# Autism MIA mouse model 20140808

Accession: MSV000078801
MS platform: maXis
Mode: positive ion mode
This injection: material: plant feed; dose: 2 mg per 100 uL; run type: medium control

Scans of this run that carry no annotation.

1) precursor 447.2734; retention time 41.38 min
(111.1196,3)
(114.1529,3)
(149.0395,5)
(170.7933,4)
(206.9963,4)
(220.1357,4)
(242.7996,4)
(244.0657,3)
(292.1513,5)
(327.2245,5)
(335.2295,5)
(347.2544,4)
(351.2092,4)
(371.1617,4)
(375.7433,4)
(379.1708,6)
(379.2826,100)
(379.3463,5)
(380.2860,26)
(382.2903,4)
(383.2140,5)
(401.2638,4)
(402.2740,4)
(403.1837,4)
(429.2927,4)
(444.3066,5)
(445.3488,4)
(445.4014,4)

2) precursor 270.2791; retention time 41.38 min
(114.0148,13)
(126.9004,9)
(154.1945,2)
(158.9755,15)
(169.0304,24)
(187.1205,20)
(267.1879,9)
(270.2792,100)

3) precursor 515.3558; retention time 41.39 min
(50.0041,11)
(131.0748,9)
(145.1078,9)
(158.9639,10)
(160.9704,9)
(177.0066,9)
(205.0835,11)
(207.0650,11)
(213.1073,10)
(303.1416,10)
(321.1454,11)
(353.2173,11)
(363.1812,10)
(378.3424,9)
(379.2815,74)
(381.2928,9)
(404.2707,11)
(434.8449,9)
(447.3555,9)
(450.2966,15)
(457.3470,11)
(490.1832,9)
(511.0444,9)
(512.3536,10)
(512.4754,9)
(513.3519,16)
(513.4357,12)
(515.3546,100)

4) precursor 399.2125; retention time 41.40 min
(89.0111,11)
(158.9303,17)
(183.0132,13)
(210.8688,19)
(255.0876,13)
(255.1289,16)
(262.2465,17)
(265.1080,16)
(265.2116,16)
(283.2553,16)
(293.2708,16)
(299.1895,12)
(303.1278,16)
(303.2282,14)
(309.2845,18)
(327.2369,19)
(332.8883,13)
(347.7586,11)
(352.3021,12)
(354.3770,14)
(358.2215,14)
(377.8551,18)
(379.3179,18)
(397.0449,16)
(397.1826,21)
(397.2582,14)
(397.3262,12)
(399.2094,100)

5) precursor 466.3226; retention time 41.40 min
(133.0725,11)
(146.1087,19)
(161.0006,14)
(168.0930,12)
(183.1559,18)
(197.9832,15)
(200.1320,12)
(202.1800,16)
(215.1854,18)
(227.1281,20)
(228.0282,16)
(265.9721,13)
(280.3339,17)
(357.1720,13)
(365.6796,10)
(375.2152,20)
(383.4079,10)
(395.2872,17)
(399.1839,15)
(403.3274,12)
(423.1702,18)
(425.3373,14)
(452.3502,10)
(455.3204,17)
(463.3085,15)
(463.3773,17)
(464.3194,9)
(466.3232,100)

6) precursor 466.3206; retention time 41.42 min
(189.1771,19)
(200.1709,21)
(227.7904,14)
(245.2348,18)
(252.1634,5)
(265.1041,23)
(265.9662,31)
(321.1554,20)
(322.9543,3)
(323.2975,12)
(332.1367,17)
(354.2339,8)
(374.2056,17)
(379.2822,17)
(398.7500,23)
(411.2015,8)
(419.2138,17)
(419.7801,14)
(421.3463,12)
(423.1815,12)
(425.3076,14)
(431.2636,21)
(463.3485,32)
(464.2657,18)
(464.3071,24)
(464.3611,19)
(464.3954,22)
(466.3229,100)

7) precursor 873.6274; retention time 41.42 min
(131.0722,24)
(158.9600,21)
(265.9662,19)
(286.9892,26)
(299.1923,18)
(311.7336,23)
(313.1997,20)
(327.1606,20)
(373.7325,19)
(379.2807,87)
(381.2896,19)
(405.2380,19)
(421.1504,22)
(467.2329,21)
(497.3373,20)
(514.8766,21)
(515.2919,21)
(517.4749,21)
(563.6708,20)
(580.3433,22)
(787.6736,23)
(809.5262,21)
(810.6089,21)
(827.2500,23)
(869.5907,26)
(871.6286,19)
(872.0357,26)
(873.6189,100)

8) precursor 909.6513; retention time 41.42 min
(115.0703,21)
(157.0749,23)
(204.2493,22)
(283.0194,59)
(294.9347,21)
(295.2148,23)
(341.3136,32)
(379.2899,25)
(393.0868,28)
(395.3021,21)
(396.4062,21)
(424.1804,20)
(439.1680,33)
(488.2552,26)
(489.4117,24)
(507.1344,24)
(553.2936,21)
(554.2521,24)
(555.2700,26)
(593.3668,22)
(632.5938,22)
(654.4960,20)
(712.4977,28)
(846.6292,22)
(906.0830,20)
(907.1131,23)
(907.4545,21)
(909.6490,100)

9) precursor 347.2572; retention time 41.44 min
(104.1070,12)
(207.7976,6)
(210.1178,10)
(230.0894,16)
(247.0975,8)
(305.2427,11)
(307.2580,9)
(309.6788,16)
(312.8228,6)
(345.0144,5)
(345.1696,7)
(345.2102,6)
(345.2445,12)
(347.2535,100)

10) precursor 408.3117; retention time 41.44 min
(52.0053,18)
(122.0545,19)
(135.0086,32)
(136.0738,27)
(152.0650,20)
(164.1043,20)
(178.1164,22)
(179.1346,25)
(184.0728,30)
(221.1754,100)
(222.1727,19)
(222.1935,25)
(236.1533,22)
(245.1536,20)
(248.1679,17)
(249.1936,24)
(250.1776,71)
(251.1813,26)
(266.1703,43)
(268.1794,20)
(342.1756,21)
(362.3012,63)
(362.3243,27)
(370.2643,23)
(371.1718,29)
(391.2154,20)
(405.2936,18)
(406.2895,27)

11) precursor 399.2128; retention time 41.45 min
(173.1218,24)
(184.0743,14)
(217.8919,18)
(228.9082,22)
(265.9562,19)
(271.2007,17)
(317.1505,14)
(341.1205,14)
(358.1449,12)
(359.2373,13)
(367.4414,15)
(375.3526,11)
(379.3129,20)
(382.4218,10)
(389.0665,8)
(396.2869,9)
(397.2821,28)
(397.3003,19)
(397.3142,23)
(397.4637,18)
(399.2095,100)

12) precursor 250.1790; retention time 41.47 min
(47.9812,98)
(170.0968,100)
(235.1217,75)
(248.1491,73)

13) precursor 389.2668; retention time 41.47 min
(167.0342,25)
(255.2202,17)
(256.2093,15)
(278.1061,17)
(308.7031,17)
(349.2834,5)
(362.2026,23)
(365.0471,19)
(368.3378,26)
(373.1901,16)
(387.2052,18)
(389.2639,100)

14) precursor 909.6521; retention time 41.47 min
(123.1152,18)
(145.9567,16)
(146.9845,18)
(227.0253,18)
(283.0187,45)
(283.0602,20)
(284.0650,16)
(322.2359,16)
(334.2202,16)
(371.1948,18)
(457.1838,18)
(504.8387,15)
(529.4466,18)
(550.3765,30)
(552.0248,16)
(555.2633,17)
(561.3964,15)
(649.5231,15)
(652.5427,16)
(656.4964,17)
(727.5093,17)
(765.5576,23)
(838.6817,25)
(905.6377,24)
(906.8484,22)
(907.1599,16)
(907.3755,16)
(909.6485,100)

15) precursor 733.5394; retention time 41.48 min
(97.1037,4)
(144.0741,4)
(147.1148,3)
(151.0880,5)
(190.1932,3)
(239.8141,4)
(249.1537,4)
(340.1294,3)
(346.0274,3)
(347.1864,4)
(349.1960,4)
(372.1632,5)
(373.1576,3)
(378.4107,4)
(379.2812,100)
(380.2822,22)
(397.8326,5)
(405.3123,5)
(421.3214,3)
(529.3276,3)
(562.3582,3)
(670.6061,3)
(731.4255,3)
(731.5169,10)
(731.9883,3)
(733.5411,13)

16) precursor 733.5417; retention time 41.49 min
(165.1223,4)
(191.1327,4)
(195.0113,5)
(195.1239,5)
(218.1448,5)
(229.1343,6)
(233.8064,5)
(244.1739,6)
(312.2045,6)
(320.8811,7)
(348.2588,5)
(373.1516,5)
(379.2812,100)
(380.2868,20)
(381.2822,7)
(405.3085,5)
(437.2861,5)
(449.2833,4)
(460.2686,6)
(524.6575,5)
(645.4479,5)
(729.5259,5)
(730.5016,5)
(730.5574,4)
(731.4930,5)
(731.5153,5)
(731.5392,7)
(733.5350,20)

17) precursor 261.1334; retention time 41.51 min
(181.0354,25)
(205.0776,25)
(238.0900,28)
(247.1357,49)
(248.1387,28)
(259.1537,24)
(261.1367,100)

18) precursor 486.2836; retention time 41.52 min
(100.0721,26)
(129.9877,100)
(130.9927,34)
(136.0648,31)
(157.1075,22)
(169.0483,38)
(177.1308,27)
(195.0630,26)
(211.2587,34)
(220.0705,30)
(222.0251,30)
(235.9526,46)
(269.1027,37)
(285.0790,27)
(379.2772,64)
(380.2866,76)
(418.3231,22)
(442.3115,36)
(445.1240,27)
(446.2241,37)
(447.3214,27)
(472.3680,33)
(483.3854,29)
(484.3523,28)

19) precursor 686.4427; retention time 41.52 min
(115.0769,23)
(129.9884,24)
(210.0895,23)
(218.1039,21)
(226.9900,24)
(265.9633,37)
(271.9291,27)
(294.1739,21)
(318.2149,34)
(326.8625,28)
(327.2078,24)
(329.2293,20)
(383.2868,20)
(383.9140,24)
(427.2999,20)
(451.2928,24)
(522.5782,23)
(561.2094,22)
(628.4345,21)
(639.5924,27)
(646.4061,22)
(650.9094,25)
(679.4340,24)
(682.9951,23)
(683.5208,43)
(683.9258,20)
(684.7115,27)
(686.4404,100)

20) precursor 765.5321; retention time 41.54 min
(184.0717,50)
(195.0020,31)
(195.0937,31)
(249.1786,23)
(251.1857,23)
(310.1910,27)
(325.7956,23)
(394.2240,26)
(396.7439,32)
(408.3121,44)
(409.2767,21)
(481.2059,24)
(511.4218,22)
(579.4295,20)
(582.7089,26)
(587.3175,20)
(665.5136,21)
(691.5518,22)
(709.4496,28)
(710.9283,26)
(722.6753,21)
(761.5973,32)
(762.5993,32)
(762.6682,27)
(763.4988,38)
(763.5785,22)
(763.8659,25)
(765.5251,100)

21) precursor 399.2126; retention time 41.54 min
(114.0359,18)
(158.9653,20)
(183.9723,22)
(184.0754,23)
(202.1233,22)
(222.1111,20)
(265.9634,38)
(285.3377,17)
(299.1515,19)
(311.2954,19)
(315.1781,22)
(333.1930,16)
(337.1474,23)
(338.3098,15)
(355.3698,16)
(357.0139,9)
(357.1431,24)
(361.3109,13)
(378.9498,17)
(379.2983,14)
(380.3089,28)
(380.3372,10)
(381.3075,19)
(397.1953,13)
(397.2548,19)
(397.3116,34)
(397.4252,13)
(399.2119,100)

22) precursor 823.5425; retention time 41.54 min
(64.9249,47)
(95.0841,32)
(147.1008,40)
(184.0667,32)
(226.0501,44)
(284.9951,32)
(296.0771,30)
(317.2188,32)
(347.2023,37)
(372.1647,33)
(379.2867,40)
(403.9945,36)
(441.2302,33)
(465.2925,32)
(469.3437,38)
(496.8149,32)
(784.5355,31)
(797.4796,34)
(805.1705,35)
(808.6113,39)
(812.4958,30)
(813.7208,31)
(820.4466,43)
(820.5975,30)
(820.7485,30)
(821.5437,39)
(821.6062,100)
(823.5457,81)

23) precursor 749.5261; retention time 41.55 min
(191.1357,65)
(195.0992,52)
(202.1148,61)
(233.1382,49)
(325.2071,66)
(336.1949,62)
(347.1726,50)
(351.2313,49)
(389.4719,68)
(395.9041,66)
(439.3480,48)
(440.2865,56)
(444.2099,48)
(457.0916,49)
(469.3126,48)
(480.3468,52)
(498.2834,50)
(532.1793,49)
(549.2681,49)
(633.4757,49)
(733.5109,50)
(745.5236,66)
(746.5566,70)
(747.3060,52)
(747.4310,78)
(747.5346,70)
(747.5873,51)
(749.5204,100)

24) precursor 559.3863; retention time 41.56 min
(188.1038,8)
(191.0147,9)
(195.0019,13)
(198.9743,9)
(206.0871,8)
(207.1220,9)
(220.2092,9)
(313.1967,14)
(347.2503,9)
(358.1647,12)
(376.8927,7)
(416.2956,8)
(417.3230,11)
(441.3721,12)
(444.8639,13)
(445.2080,8)
(459.3352,8)
(472.4199,11)
(479.3359,12)
(493.1199,8)
(515.3469,8)
(537.5979,13)
(539.3333,8)
(556.3905,8)
(556.4653,8)
(557.4490,11)
(557.5496,13)
(559.3808,100)

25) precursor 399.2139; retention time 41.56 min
(104.0160,18)
(129.9907,8)
(154.0536,13)
(160.9702,16)
(172.1031,18)
(185.1151,16)
(200.1487,33)
(217.1181,17)
(228.1391,25)
(232.9711,20)
(265.9655,33)
(268.1248,22)
(293.2093,27)
(301.1328,9)
(357.1378,31)
(361.2655,15)
(362.0371,15)
(379.3229,19)
(381.3229,16)
(396.6642,12)
(397.2330,16)
(397.2775,24)
(397.3212,50)
(399.2088,100)

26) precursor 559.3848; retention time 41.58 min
(132.9919,9)
(135.0018,7)
(177.1306,6)
(198.9740,8)
(205.1058,8)
(240.9290,9)
(257.2198,6)
(262.9034,6)
(279.1423,6)
(351.2530,6)
(374.1017,5)
(399.2148,6)
(409.2961,6)
(421.2361,7)
(441.3548,6)
(447.9267,9)
(453.1447,6)
(467.2954,6)
(491.2174,5)
(493.1236,5)
(499.2553,7)
(540.4925,6)
(556.4410,6)
(557.2201,7)
(557.3707,14)
(557.4271,8)
(557.5441,6)
(559.3798,100)

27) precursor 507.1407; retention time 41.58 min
(116.0774,27)
(132.1629,24)
(134.9995,17)
(141.0560,30)
(145.1027,17)
(163.0027,27)
(233.1560,19)
(277.0825,16)
(304.9827,17)
(337.1286,20)
(337.2783,20)
(364.2007,16)
(368.8462,18)
(369.2168,18)
(371.1609,100)
(379.2783,30)
(409.2799,16)
(436.3839,17)
(437.2943,19)
(439.1497,45)
(439.2472,27)
(441.1201,17)
(441.2910,18)
(467.3490,18)
(477.2950,22)
(504.3129,22)
(504.8080,22)
(505.3300,21)

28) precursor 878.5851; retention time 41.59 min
(139.0576,41)
(146.9823,100)
(197.9792,42)
(226.9546,57)
(245.1383,45)
(258.1265,42)
(283.0175,55)
(286.9914,45)
(326.2151,41)
(497.3151,37)
(580.7938,39)
(606.5887,37)
(608.8735,45)
(621.4704,36)
(628.5445,53)
(657.3485,53)
(731.4802,38)
(735.2343,39)
(754.4388,44)
(809.6508,37)
(810.5703,45)
(844.0327,41)
(845.5940,36)
(874.0829,40)
(874.4122,40)
(874.5475,39)
(875.7125,40)
(878.5800,64)

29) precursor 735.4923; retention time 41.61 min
(60.8915,21)
(198.9921,30)
(226.9541,35)
(243.1743,25)
(268.1310,27)
(282.1045,20)
(285.1728,21)
(296.1829,27)
(301.1981,27)
(313.2281,30)
(320.2188,20)
(333.1999,27)
(379.2798,31)
(405.3104,24)
(420.2083,22)
(423.2717,21)
(442.0406,26)
(488.8314,23)
(562.8593,25)
(595.2969,23)
(646.4662,31)
(667.2849,23)
(698.1833,23)
(715.2934,22)
(731.5936,20)
(732.9754,21)
(733.5410,52)
(735.4896,100)

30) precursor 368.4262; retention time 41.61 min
(97.0980,32)
(137.0549,33)
(161.1316,30)
(171.1024,35)
(188.9967,26)
(203.1678,33)
(222.7486,18)
(237.1822,35)
(270.8541,38)
(277.1423,49)
(281.8940,31)
(287.2792,39)
(292.0386,29)
(292.3650,23)
(294.3442,26)
(309.2071,26)
(310.1065,35)
(325.0238,28)
(325.1600,31)
(347.0166,35)
(363.9049,31)
(364.8123,39)
(366.2230,20)
(366.3105,34)
(368.4237,100)

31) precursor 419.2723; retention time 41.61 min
(121.0891,39)
(138.0556,48)
(160.9575,30)
(173.1090,55)
(186.1122,43)
(202.1216,44)
(217.1304,30)
(226.9588,45)
(243.1712,36)
(253.8751,38)
(254.1573,42)
(305.2120,36)
(312.3276,35)
(324.1817,38)
(361.1854,36)
(362.1995,71)
(363.2013,38)
(370.2075,30)
(387.2059,43)
(389.4203,33)
(402.2809,29)
(403.1031,39)
(403.2292,36)
(416.1837,36)
(416.2506,35)
(417.2828,48)
(417.3429,39)
(419.2690,100)

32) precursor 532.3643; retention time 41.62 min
(107.0727,29)
(151.1494,26)
(158.9626,38)
(196.9899,26)
(257.1243,33)
(299.8086,31)
(312.2678,30)
(338.2728,36)
(358.1644,39)
(365.1542,31)
(379.2785,31)
(393.2014,27)
(394.2156,39)
(466.2706,28)
(489.3988,30)
(490.3409,32)
(495.3834,33)
(496.8010,39)
(499.4156,34)
(517.0103,34)
(517.2310,33)
(529.3770,54)
(529.4384,26)
(530.3654,56)
(530.3808,26)
(530.3925,30)
(530.4403,33)
(532.3627,100)

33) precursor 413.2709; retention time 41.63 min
(164.0943,16)
(184.0695,19)
(189.0080,26)
(230.9267,15)
(280.8937,15)
(290.3116,22)
(313.2115,21)
(317.2545,21)
(322.3156,26)
(330.2012,15)
(348.2447,21)
(371.1648,81)
(371.2192,28)
(372.1682,28)
(373.1692,15)
(389.1778,17)
(395.3466,8)
(411.0897,12)
(411.3155,20)
(411.3478,16)
(413.2708,100)

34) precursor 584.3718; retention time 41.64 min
(175.9524,54)
(224.9154,60)
(226.9470,49)
(238.9688,43)
(242.9236,41)
(259.0643,47)
(311.2991,55)
(338.8370,40)
(341.2063,43)
(367.3360,48)
(381.7507,64)
(407.2957,45)
(449.9127,47)
(482.8001,47)
(513.4528,51)
(514.3906,51)
(515.1533,59)
(518.3272,41)
(567.3852,48)
(581.2894,45)
(581.3711,69)
(581.4440,49)
(581.5336,51)
(582.3531,71)
(582.4304,41)
(582.5317,48)
(584.3660,100)

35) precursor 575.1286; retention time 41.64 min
(124.9120,27)
(161.1824,22)
(247.1610,34)
(325.2719,22)
(334.9673,25)
(370.3613,25)
(371.0468,22)
(371.1648,100)
(372.1634,44)
(389.1782,24)
(402.9441,22)
(439.1543,76)
(441.1512,24)
(448.3236,28)
(505.2996,28)
(507.0506,22)
(507.1352,57)
(529.4074,22)
(534.3154,25)
(535.4102,40)
(540.8439,27)
(552.2465,24)
(571.7379,27)
(572.5056,24)
(573.3348,43)
(573.4003,28)
(573.4266,37)
(573.4684,44)

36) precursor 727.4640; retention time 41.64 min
(293.1891,22)
(295.9063,23)
(302.0034,27)
(338.2844,24)
(346.2063,33)
(363.1888,25)
(371.1630,100)
(372.0282,21)
(372.1642,37)
(376.0788,23)
(394.3966,36)
(396.0944,31)
(421.3352,23)
(430.7651,26)
(441.2765,24)
(471.2625,22)
(568.9734,27)
(590.3441,37)
(611.5380,24)
(634.4227,25)
(643.0938,31)
(649.4090,32)
(657.4828,25)
(680.7885,28)
(685.4352,83)
(686.4302,34)
(702.4639,26)
(724.1684,28)

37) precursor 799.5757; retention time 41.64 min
(109.0993,17)
(124.9942,17)
(136.1091,17)
(184.0735,100)
(185.0802,17)
(215.1213,25)
(217.0011,16)
(226.9543,20)
(230.1355,22)
(264.2538,16)
(283.0144,18)
(286.1953,20)
(338.9872,17)
(371.1598,18)
(387.2263,16)
(459.2504,21)
(461.1107,16)
(474.1901,17)
(477.3397,17)
(514.3410,22)
(521.4609,18)
(524.8592,19)
(695.5070,19)
(700.5463,16)
(796.5730,18)
(797.5920,17)
(797.6300,28)
(799.5742,49)

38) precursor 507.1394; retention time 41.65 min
(179.9745,39)
(201.1094,29)
(226.9690,23)
(256.8854,27)
(257.2330,27)
(287.0638,31)
(304.9691,28)
(323.1908,24)
(338.1305,37)
(371.1618,100)
(372.1562,30)
(374.1683,34)
(385.1855,32)
(402.3091,36)
(423.2926,30)
(438.7561,35)
(438.9061,39)
(439.1538,100)
(440.1527,59)
(468.2660,42)
(496.3494,34)
(504.3123,30)
(504.3754,34)
(504.4111,31)
(504.8177,46)
(505.3317,44)
(505.3699,32)
(505.4103,31)

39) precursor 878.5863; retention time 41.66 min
(73.9445,37)
(109.0992,49)
(123.1221,36)
(137.0503,51)
(146.9839,70)
(172.1135,44)
(184.0775,49)
(215.1502,44)
(226.9524,45)
(236.1513,52)
(268.9559,36)
(272.1456,36)
(283.0190,41)
(307.1891,36)
(325.1603,44)
(439.1519,77)
(554.3091,49)
(622.4954,51)
(627.5443,50)
(654.1510,38)
(692.4568,40)
(722.4827,50)
(741.9056,47)
(751.5175,49)
(810.6303,40)
(844.5830,50)
(869.6209,42)
(878.5894,100)

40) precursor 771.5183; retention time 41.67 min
(135.0922,34)
(181.8847,29)
(184.0730,52)
(195.0036,50)
(207.1020,34)
(226.9522,72)
(235.9863,30)
(239.0515,32)
(263.1876,32)
(281.0201,32)
(287.0469,32)
(316.9424,43)
(333.1130,29)
(413.1566,31)
(527.8932,32)
(533.3361,29)
(543.3964,30)
(545.3873,33)
(554.3841,39)
(577.5156,32)
(578.5248,30)
(587.3896,32)
(616.6782,34)
(635.9058,35)
(706.5386,31)
(768.5834,30)
(768.9534,35)
(771.5146,100)

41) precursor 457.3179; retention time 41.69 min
(111.1173,31)
(121.0103,19)
(172.1134,12)
(188.0764,20)
(241.1131,29)
(246.1298,16)
(275.1031,21)
(288.1396,17)
(293.1001,23)
(298.6904,25)
(315.9162,23)
(353.2616,28)
(387.1552,38)
(387.1982,29)
(392.3067,15)
(393.2882,18)
(397.1632,26)
(414.2769,20)
(417.2495,15)
(418.4164,23)
(454.1703,54)
(454.3568,27)
(455.2697,29)
(455.3053,53)
(455.3748,17)
(455.4215,30)
(457.3146,100)

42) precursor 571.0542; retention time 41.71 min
(137.0621,20)
(161.0208,20)
(166.0517,20)
(173.0831,22)
(205.0863,21)
(205.1290,34)
(228.9587,26)
(244.1682,27)
(288.1704,29)
(308.2256,20)
(312.2930,49)
(324.0032,24)
(363.9435,21)
(371.1596,100)
(436.2728,26)
(436.9502,22)
(439.1580,28)
(440.1491,21)
(442.8404,20)
(443.3763,22)
(450.5457,30)
(459.2631,21)
(515.2932,24)
(528.1222,22)
(568.3861,21)
(569.3169,44)
(569.3481,49)
(571.0582,26)

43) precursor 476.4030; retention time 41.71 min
(113.0780,26)
(116.0584,31)
(121.0149,53)
(136.0743,26)
(137.0062,100)
(138.0045,28)
(153.0053,48)
(171.0183,36)
(218.0777,28)
(223.1262,23)
(270.9725,38)
(296.2553,32)
(337.1513,22)
(367.1835,25)
(373.2491,20)
(387.1519,22)
(392.3861,31)
(408.3480,31)
(411.2832,22)
(439.1350,23)
(447.3176,20)
(457.4037,28)
(473.3419,65)
(473.3690,35)
(474.2582,24)
(474.3082,41)
(474.8096,21)
(476.4081,21)

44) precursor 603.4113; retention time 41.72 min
(120.9602,5)
(176.8531,5)
(178.9994,13)
(180.9847,7)
(226.9529,9)
(235.0829,7)
(235.1744,5)
(286.3264,6)
(301.1261,7)
(325.2060,9)
(345.2520,5)
(400.3172,5)
(420.3069,5)
(433.2784,5)
(449.3474,6)
(471.3530,6)
(479.3275,5)
(483.4076,5)
(517.2951,5)
(518.3880,5)
(536.3078,5)
(544.2920,6)
(583.3959,6)
(599.3959,6)
(600.3994,6)
(601.3840,6)
(601.5263,6)
(603.4082,100)

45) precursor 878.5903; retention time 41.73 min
(167.1813,68)
(186.0853,60)
(226.9482,69)
(262.9458,88)
(283.0444,74)
(286.9910,80)
(315.1888,68)
(324.0533,72)
(400.9383,65)
(427.3249,58)
(441.3265,57)
(457.2789,71)
(465.3141,66)
(496.8462,77)
(504.3445,66)
(627.5211,100)
(663.5092,62)
(741.4835,69)
(741.8735,80)
(744.3297,63)
(751.5129,58)
(810.5960,82)
(811.2663,68)
(811.3740,63)
(811.6115,72)
(874.5612,60)
(874.7377,57)
(876.6859,71)

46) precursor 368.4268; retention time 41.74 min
(69.0132,20)
(164.1732,13)
(172.1189,22)
(218.7596,23)
(239.2455,21)
(239.2701,14)
(252.0913,23)
(271.2442,15)
(273.1343,22)
(277.8716,23)
(278.2265,34)
(325.1390,25)
(350.3411,11)
(361.0238,20)
(366.3568,11)
(368.4245,100)

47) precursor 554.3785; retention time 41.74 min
(202.1149,60)
(208.1310,35)
(263.0910,35)
(269.0996,71)
(287.1954,42)
(327.2297,40)
(377.1208,66)
(382.4115,53)
(418.9297,44)
(483.1934,55)
(510.3251,58)
(512.8173,44)
(514.9816,53)
(518.8298,36)
(522.2513,70)
(525.4105,35)
(533.4559,51)
(536.5059,32)
(541.5299,62)
(549.1472,35)
(551.3454,62)
(551.4614,38)
(551.6299,61)
(552.3475,60)
(554.3804,100)

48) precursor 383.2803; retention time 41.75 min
(184.0828,18)
(185.0745,9)
(231.0503,24)
(234.0347,17)
(276.2789,14)
(300.8738,18)
(313.2212,23)
(314.2005,12)
(315.1602,26)
(323.1441,20)
(336.0561,5)
(338.3388,17)
(360.1547,18)
(381.1131,18)
(381.1946,34)
(381.3111,19)
(383.2762,100)

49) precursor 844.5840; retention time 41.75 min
(117.0890,23)
(226.9479,24)
(240.1690,21)
(265.9600,23)
(285.1729,26)
(325.2104,23)
(371.1643,45)
(372.9681,21)
(389.1523,21)
(439.1492,37)
(485.3112,21)
(491.2576,21)
(569.1956,22)
(643.0957,21)
(673.3557,23)
(708.6863,23)
(711.0945,28)
(734.6473,25)
(738.4583,27)
(779.5548,22)
(796.4402,20)
(813.5386,25)
(841.1526,31)
(841.6088,22)
(841.6580,34)
(842.1359,21)
(842.2271,21)
(844.5854,100)

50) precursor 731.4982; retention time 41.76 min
(159.1358,51)
(194.0753,64)
(205.1345,47)
(217.1895,64)
(238.1451,49)
(282.1848,82)
(324.2069,57)
(330.8769,63)
(373.1564,49)
(400.2213,51)
(406.3322,54)
(444.2179,49)
(463.3090,54)
(471.3438,53)
(621.3890,47)
(639.8387,55)
(667.4026,58)
(687.4540,64)
(692.5821,48)
(697.9997,51)
(727.4831,52)
(727.6014,48)
(727.9858,54)
(728.0422,64)
(728.4812,100)
(728.5468,70)
(728.9879,49)
(729.4662,81)

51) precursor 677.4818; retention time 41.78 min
(167.0604,12)
(265.9655,13)
(270.9886,18)
(293.1753,15)
(322.7190,17)
(328.9444,15)
(339.1443,12)
(346.1986,13)
(368.2740,12)
(380.1393,14)
(392.2086,13)
(447.3005,14)
(467.3197,13)
(498.3056,13)
(507.1487,15)
(520.6342,17)
(523.9979,17)
(524.4579,13)
(546.1522,17)
(579.3481,15)
(581.5715,17)
(585.7327,16)
(612.4380,13)
(652.7479,16)
(660.1931,17)
(675.4677,15)
(675.5043,27)
(677.4737,100)
